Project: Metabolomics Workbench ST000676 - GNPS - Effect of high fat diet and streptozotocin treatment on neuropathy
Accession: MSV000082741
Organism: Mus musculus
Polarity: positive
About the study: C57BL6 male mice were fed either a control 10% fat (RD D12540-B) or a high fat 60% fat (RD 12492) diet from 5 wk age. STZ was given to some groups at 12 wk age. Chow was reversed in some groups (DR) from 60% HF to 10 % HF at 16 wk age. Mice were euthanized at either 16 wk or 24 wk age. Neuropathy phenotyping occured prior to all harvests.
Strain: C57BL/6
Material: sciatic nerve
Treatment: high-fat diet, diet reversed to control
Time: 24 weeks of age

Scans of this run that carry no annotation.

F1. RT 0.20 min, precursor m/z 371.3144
59.062/100%
88.114/5%
101.058/5%
111.043/9%
128.951/7%
129.052/24%
147.061/7%
166.950/18%
241.173/6%
259.186/10%
266.979/10%
268.262/11%
268.972/65%
298.986/3%
325.997/6%
326.940/7%
354.335/9%
354.360/3%
354.376/9%
355.097/3%
355.208/5%
371.313/70%

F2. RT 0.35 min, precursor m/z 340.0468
71.038/12%
73.034/6%
88.064/12%
90.062/6%
105.090/4%
177.042/35%
179.040/100%
181.037/37%
196.066/4%
232.043/8%
234.039/7%
285.048/10%
287.045/20%
340.048/6%

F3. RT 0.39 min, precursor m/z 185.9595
109.914/4%
126.022/21%
185.962/100%

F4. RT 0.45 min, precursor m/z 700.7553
112.894/4%
136.939/9%
210.872/8%
234.917/19%
308.850/56%
332.895/27%
406.828/18%
504.802/62%
528.847/6%
602.778/100%
610.844/3%
700.757/51%

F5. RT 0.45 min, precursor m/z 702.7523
136.940/9%
176.874/4%
212.868/6%
234.918/18%
236.913/6%
308.849/20%
310.846/43%
316.916/3%
332.893/19%
334.891/9%
406.827/5%
408.826/17%
425.134/4%
504.802/12%
506.801/51%
528.846/4%
544.734/4%
602.776/8%
604.775/100%
642.714/8%
702.752/59%

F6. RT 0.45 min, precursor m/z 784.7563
136.939/5%
234.917/13%
292.877/9%
294.875/11%
308.851/13%
310.846/17%
316.918/6%
332.893/15%
334.894/5%
392.904/14%
488.833/9%
490.825/25%
504.808/4%
506.799/15%
586.809/9%
588.800/45%
602.779/6%
604.777/29%
686.781/25%
686.836/6%
724.724/11%
784.758/100%

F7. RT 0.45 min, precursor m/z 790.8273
136.940/6%
218.943/8%
234.915/19%
300.947/2%
316.919/39%
332.894/25%
398.924/7%
414.898/24%
430.871/4%
496.900/30%
512.872/31%
528.850/2%
594.872/50%
605.549/36%
610.849/39%
626.823/5%
692.852/24%
692.949/2%
790.829/100%

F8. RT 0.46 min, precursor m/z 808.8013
234.917/17%
236.914/7%
316.920/13%
332.895/29%
334.893/21%
414.906/11%
416.894/13%
454.833/8%
512.875/15%
514.872/26%
528.849/9%
530.844/15%
552.810/9%
610.853/13%
612.845/49%
626.825/9%
628.819/23%
650.780/9%
710.825/9%
710.854/7%
748.767/18%
808.797/100%

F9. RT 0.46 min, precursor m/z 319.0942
94.930/7%
122.925/4%
136.940/39%
138.938/43%
176.880/1%
176.930/2%
218.943/11%
220.901/8%
220.941/23%
234.916/12%
236.915/13%
274.910/8%
319.096/100%

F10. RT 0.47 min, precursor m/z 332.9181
136.940/100%
234.917/66%

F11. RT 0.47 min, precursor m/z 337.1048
59.062/1%
94.931/3%
96.926/2%
112.894/1%
114.893/1%
136.940/8%
136.978/1%
138.938/21%
140.936/5%
172.910/1%
176.873/6%
178.873/8%
192.907/1%
194.901/5%
236.915/17%
238.914/16%
239.073/1%
255.128/1%
292.880/6%
319.228/1%
337.104/100%

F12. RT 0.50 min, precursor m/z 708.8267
136.935/4%
176.870/6%
234.916/14%
316.917/10%
316.933/7%
323.078/4%
323.129/4%
332.894/5%
414.897/14%
425.132/31%
427.145/12%
428.125/4%
430.242/4%
453.164/100%
454.166/7%
512.873/23%
528.854/7%
610.836/15%
610.872/8%
648.730/11%
649.009/7%
708.818/11%

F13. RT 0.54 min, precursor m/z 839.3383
425.136/56%
453.167/100%
839.341/13%

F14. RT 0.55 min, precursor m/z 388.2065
105.070/100%
106.074/54%
121.064/13%
122.069/8%
129.054/5%
147.063/5%
267.122/4%
268.120/6%
282.107/3%
370.175/4%

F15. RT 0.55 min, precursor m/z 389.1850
69.033/1%
93.075/2%
105.070/29%
106.073/15%
107.076/6%
121.063/6%
122.069/3%
129.056/2%
147.065/3%
148.071/1%
176.870/2%
259.190/1%
268.134/2%
268.147/1%
307.102/3%
329.092/2%
371.169/3%
389.184/100%

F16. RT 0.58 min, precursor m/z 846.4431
119.085/14%
135.080/5%
281.137/13%
295.116/4%
397.200/4%
415.210/100%
432.236/57%
846.439/22%

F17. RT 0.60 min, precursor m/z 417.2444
119.086/100%
120.089/70%
121.093/18%
135.080/8%
136.084/6%

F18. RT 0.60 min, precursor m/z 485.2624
71.061/31%
133.084/1%
177.113/2%
185.009/1%
283.162/1%
283.180/3%
284.175/8%
425.129/2%
425.162/1%
450.358/5%
483.655/2%
483.714/2%
485.267/100%

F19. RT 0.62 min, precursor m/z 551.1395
453.168/100%
551.145/12%

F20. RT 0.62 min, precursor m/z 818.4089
119.086/10%
281.138/5%
387.181/27%
404.207/17%
415.212/100%
432.239/58%
818.415/37%

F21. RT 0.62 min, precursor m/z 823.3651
409.163/25%
437.195/100%
453.164/6%
823.368/42%

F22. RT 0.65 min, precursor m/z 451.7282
134.067/8%
147.022/5%
183.040/19%
229.008/33%
239.167/6%
280.273/6%
299.136/7%
379.099/6%
434.154/14%
434.344/14%
435.174/100%
435.211/6%
435.221/10%

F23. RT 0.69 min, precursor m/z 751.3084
337.106/10%
437.193/100%
453.169/5%
751.306/19%

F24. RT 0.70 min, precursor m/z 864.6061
297.138/18%
415.211/72%
416.210/52%
417.217/35%
431.197/28%
432.211/16%
432.237/47%
433.241/37%
433.271/16%
434.245/22%
437.190/12%
448.225/11%
448.243/12%
449.234/17%
450.165/13%
450.243/28%
450.260/20%
453.166/26%
453.188/16%
454.157/13%
689.654/24%
864.616/100%

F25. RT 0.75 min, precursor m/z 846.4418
119.086/11%
135.080/4%
281.138/10%
397.202/3%
415.211/100%
432.238/42%
846.443/17%

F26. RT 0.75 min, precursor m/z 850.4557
119.085/16%
120.088/9%
281.137/5%
282.141/6%
283.147/4%
415.210/34%
416.213/72%
417.217/87%
418.222/71%
419.225/29%
432.232/10%
433.245/29%
434.243/41%
435.164/47%
435.244/32%
436.170/53%
436.253/20%
437.191/72%
438.198/36%
453.166/15%
454.169/12%
850.455/100%

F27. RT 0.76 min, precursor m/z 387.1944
175.015/32%
227.045/3%
231.079/6%
275.067/9%
313.120/4%
314.123/10%
331.131/95%
370.185/15%
387.194/100%

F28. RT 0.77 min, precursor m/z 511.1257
96.922/9%
97.077/14%
331.129/5%
332.132/13%
378.097/6%
387.184/3%
388.198/10%
395.103/7%
396.105/14%
434.155/14%
437.191/28%
451.164/22%
452.168/71%
453.168/80%
493.209/8%
494.216/100%
511.124/68%

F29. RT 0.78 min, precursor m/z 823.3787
409.172/18%
437.194/100%
823.379/52%

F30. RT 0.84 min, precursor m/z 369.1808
83.050/10%
175.014/5%
227.051/3%
257.057/12%
313.120/100%
369.181/98%

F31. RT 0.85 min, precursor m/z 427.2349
59.063/22%
119.085/1%
283.180/3%
284.177/1%
324.331/1%
410.329/4%
427.235/100%

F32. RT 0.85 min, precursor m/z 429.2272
59.067/1%
83.050/2%
91.057/1%
105.071/2%
117.073/2%
119.086/37%
133.102/27%
135.080/4%
147.077/4%
149.095/3%
175.023/1%
227.051/1%
257.063/2%
281.136/1%
295.145/2%
313.118/28%
369.182/30%
383.331/7%
429.232/100%

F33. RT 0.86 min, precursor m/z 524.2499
331.130/10%
377.093/5%
387.193/8%
395.101/17%
433.156/8%
451.164/100%
507.228/8%
524.254/21%

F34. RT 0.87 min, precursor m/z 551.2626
59.063/5%
136.940/3%
137.070/1%
453.169/44%
491.123/19%
551.261/100%

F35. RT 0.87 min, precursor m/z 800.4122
119.087/10%
281.142/5%
313.117/9%
369.182/53%
386.207/26%
397.195/3%
415.210/100%
432.240/29%
800.421/39%

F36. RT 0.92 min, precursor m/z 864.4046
119.086/8%
372.306/10%
408.247/17%
415.209/33%
432.253/15%
433.178/100%
436.166/21%
437.190/21%
449.168/9%
450.199/53%
450.223/21%
453.185/9%
460.281/24%
479.231/18%
480.253/18%
495.196/8%
495.230/14%
496.217/22%
679.558/11%
689.642/20%
689.672/8%
864.399/68%

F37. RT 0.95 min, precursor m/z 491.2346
59.063/12%
119.087/1%
157.096/1%
340.186/1%
357.053/2%
409.183/2%
429.177/1%
431.253/1%
446.227/1%
453.156/1%
456.238/1%
456.260/1%
473.228/1%
489.665/2%
489.694/1%
491.232/100%

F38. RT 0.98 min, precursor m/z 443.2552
59.063/18%
119.085/7%
120.088/3%
135.080/1%
147.116/2%
263.126/3%
264.130/5%
383.219/1%
397.205/1%
398.204/11%
443.256/100%

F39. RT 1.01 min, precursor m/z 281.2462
57.072/3%
69.071/3%
81.070/5%
105.068/4%
107.084/3%
109.102/5%
133.064/20%
133.105/3%
135.080/7%
149.024/58%
150.026/85%
151.027/100%
163.143/4%
179.142/3%
189.168/5%
203.181/3%
205.082/5%
206.087/11%
207.092/21%
235.246/5%
245.225/7%
263.239/9%

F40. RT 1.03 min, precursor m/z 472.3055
74.101/24%
88.113/100%
95.054/6%
102.130/4%
113.062/5%
119.083/35%
133.065/22%
135.077/3%
153.096/21%
157.083/4%
230.247/11%
283.278/10%
287.171/8%
293.144/5%
303.155/13%
303.169/16%
321.176/27%
412.185/12%
427.207/81%
437.246/3%
455.338/14%
455.363/16%

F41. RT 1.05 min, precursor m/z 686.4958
230.247/81%
272.257/4%
391.281/4%
407.180/3%
669.506/3%
686.501/100%

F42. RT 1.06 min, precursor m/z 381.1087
59.064/6%
88.115/3%
90.063/2%
102.127/38%
103.131/12%
121.090/3%
151.084/1%
216.930/4%
260.979/9%
280.170/3%
318.185/2%
321.161/3%
343.233/3%
363.299/3%
364.186/10%
364.245/13%
364.298/6%
381.111/100%

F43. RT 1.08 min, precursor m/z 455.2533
59.063/27%
263.128/1%
283.282/3%
314.239/1%
395.165/2%
453.710/1%
455.250/100%

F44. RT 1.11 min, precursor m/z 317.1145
57.074/2%
123.114/2%
137.130/2%
180.143/2%
213.244/2%
236.244/3%
246.227/5%
254.249/1%
256.966/2%
264.239/6%
281.250/7%
282.251/44%
299.256/4%
300.195/1%
300.262/23%
317.115/100%

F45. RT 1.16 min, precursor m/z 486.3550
71.062/5%
88.113/25%
89.110/1%
119.084/8%
133.059/1%
167.105/1%
173.136/2%
235.094/1%
249.198/1%
261.099/1%
283.168/1%
328.217/2%
335.184/2%
399.236/1%
399.257/3%
427.237/1%
441.225/14%
469.181/3%
469.244/1%
469.264/3%
469.370/2%
486.355/100%

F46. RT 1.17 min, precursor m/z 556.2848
133.085/3%
157.048/3%
171.064/3%
185.080/4%
228.133/5%
257.139/48%
266.150/4%
273.136/11%
285.062/4%
336.155/4%
369.158/4%
371.227/12%
380.147/32%
397.151/15%
398.157/22%
414.155/8%
415.253/3%
415.270/7%
496.178/4%
496.305/4%
522.283/21%
556.288/100%

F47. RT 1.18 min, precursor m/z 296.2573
121.027/3%
149.023/100%
205.085/18%
279.158/23%
296.254/9%

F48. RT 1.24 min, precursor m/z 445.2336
59.062/22%
199.082/3%
200.079/3%
300.148/1%
314.120/1%
315.196/2%
316.183/3%
386.231/2%
399.254/3%
400.198/1%
400.216/2%
400.249/12%
400.274/4%
427.163/2%
427.230/2%
427.296/5%
428.208/2%
428.227/1%
428.242/3%
428.307/2%
428.340/5%
445.237/100%

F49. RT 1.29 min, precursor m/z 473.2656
59.063/25%
119.084/1%
456.247/4%
473.264/100%

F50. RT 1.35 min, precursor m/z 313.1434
91.054/64%
141.085/4%
149.021/100%
205.083/32%
239.067/4%
295.260/6%
296.217/4%
313.140/49%

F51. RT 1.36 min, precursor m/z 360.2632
105.034/28%
122.028/29%
123.110/9%
163.074/100%
214.950/10%
239.232/12%
253.225/9%
258.966/11%
279.221/31%
293.248/15%
301.140/82%
309.223/18%
311.227/11%
311.248/18%
319.172/18%
325.193/9%
325.260/28%
325.274/18%
343.153/30%
343.192/8%
343.249/34%
343.286/23%

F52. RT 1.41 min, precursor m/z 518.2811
88.113/38%
103.087/2%
104.105/4%
119.084/3%
119.096/2%
146.981/3%
159.067/6%
313.279/5%
320.221/2%
381.309/7%
413.200/1%
415.209/11%
415.232/2%
427.203/5%
458.222/2%
459.242/24%
459.279/2%
475.192/2%
483.397/6%
501.268/3%
501.280/2%
518.288/100%

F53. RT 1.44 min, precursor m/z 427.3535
59.063/7%
85.033/2%
87.036/1%
88.111/1%
105.029/4%
119.083/3%
121.103/1%
149.021/1%
159.066/2%
267.150/3%
285.184/2%
293.154/3%
323.128/1%
326.194/8%
341.132/1%
367.210/4%
367.272/2%
383.129/3%
383.173/3%
391.347/1%
410.262/3%
427.349/100%

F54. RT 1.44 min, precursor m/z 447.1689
59.062/2%
147.114/3%
149.029/2%
223.049/2%
223.058/2%
259.017/6%
267.165/43%
271.204/1%
327.183/17%
327.219/2%
335.177/3%
345.204/2%
387.211/2%
387.231/5%
387.253/3%
387.272/2%
388.254/22%
391.109/8%
406.315/2%
430.222/2%
430.251/2%
447.170/100%

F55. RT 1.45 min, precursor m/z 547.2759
59.064/6%
119.085/5%
133.083/1%
134.088/1%
177.109/2%
184.073/3%
185.078/1%
247.205/2%
291.229/2%
292.234/3%
298.163/1%
383.139/2%
403.234/4%
404.235/5%
417.158/1%
427.158/1%
460.240/1%
486.206/2%
529.246/1%
529.385/2%
530.379/18%
547.276/100%

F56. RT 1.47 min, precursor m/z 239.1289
59.056/42%
69.072/8%
105.033/35%
105.041/10%
113.035/3%
119.086/3%
133.082/22%
145.103/11%
152.071/15%
155.041/12%
155.075/12%
157.112/12%
163.075/100%
163.085/24%
170.077/12%
179.155/4%
181.121/4%
183.112/17%
197.090/9%
197.109/4%
211.146/14%
222.155/65%

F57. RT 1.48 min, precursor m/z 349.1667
71.061/4%
267.163/100%
285.175/3%
289.154/8%
296.910/9%
308.171/6%
308.187/18%
313.252/3%
314.274/4%
314.926/7%
331.266/8%
331.960/5%

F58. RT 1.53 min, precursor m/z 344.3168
85.033/3%
95.085/3%
98.984/18%
119.087/4%
152.062/4%
174.992/8%
215.025/4%
233.042/4%
251.004/10%
255.225/4%
273.257/6%
277.220/5%
284.292/84%
295.224/5%
303.145/10%
309.284/24%
327.007/31%
327.078/95%
327.209/7%
327.249/4%
327.288/10%
344.315/100%

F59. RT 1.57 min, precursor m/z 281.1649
121.030/4%
122.032/3%
149.023/56%
150.025/84%
151.027/100%
205.082/4%
206.090/9%
207.091/25%
281.164/29%

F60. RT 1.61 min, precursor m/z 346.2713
59.063/1%
81.072/1%
98.984/12%
119.083/1%
133.094/1%
174.993/9%
176.991/5%
213.183/3%
250.996/4%
252.982/2%
253.002/6%
265.209/1%
279.236/6%
283.271/4%
286.182/1%
311.267/2%
329.008/29%
329.087/3%
329.223/2%
329.265/5%
329.994/2%
346.274/100%

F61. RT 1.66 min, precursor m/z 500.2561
104.105/2%
119.086/2%
184.074/2%
186.076/3%
250.983/9%
251.982/2%
251.998/2%
393.179/2%
394.180/3%
439.188/21%
439.208/9%
455.231/3%
455.251/2%
457.150/8%
457.174/2%
457.204/4%
457.231/5%
458.152/54%
482.339/4%
483.277/3%
500.253/100%

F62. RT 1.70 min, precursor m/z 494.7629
88.112/32%
117.014/6%
147.022/7%
165.032/8%
183.043/21%
184.075/8%
229.002/54%
271.046/4%
283.177/3%
308.279/5%
339.283/7%
339.304/4%
353.277/4%
379.105/19%
380.110/5%
435.172/100%
436.168/18%
436.189/8%
462.304/30%
477.188/3%
477.220/97%
478.222/36%

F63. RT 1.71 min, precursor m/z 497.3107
86.097/4%
104.107/22%
105.110/6%
124.999/5%
184.073/100%
185.076/31%
314.276/6%
420.256/3%
479.334/56%
495.763/6%
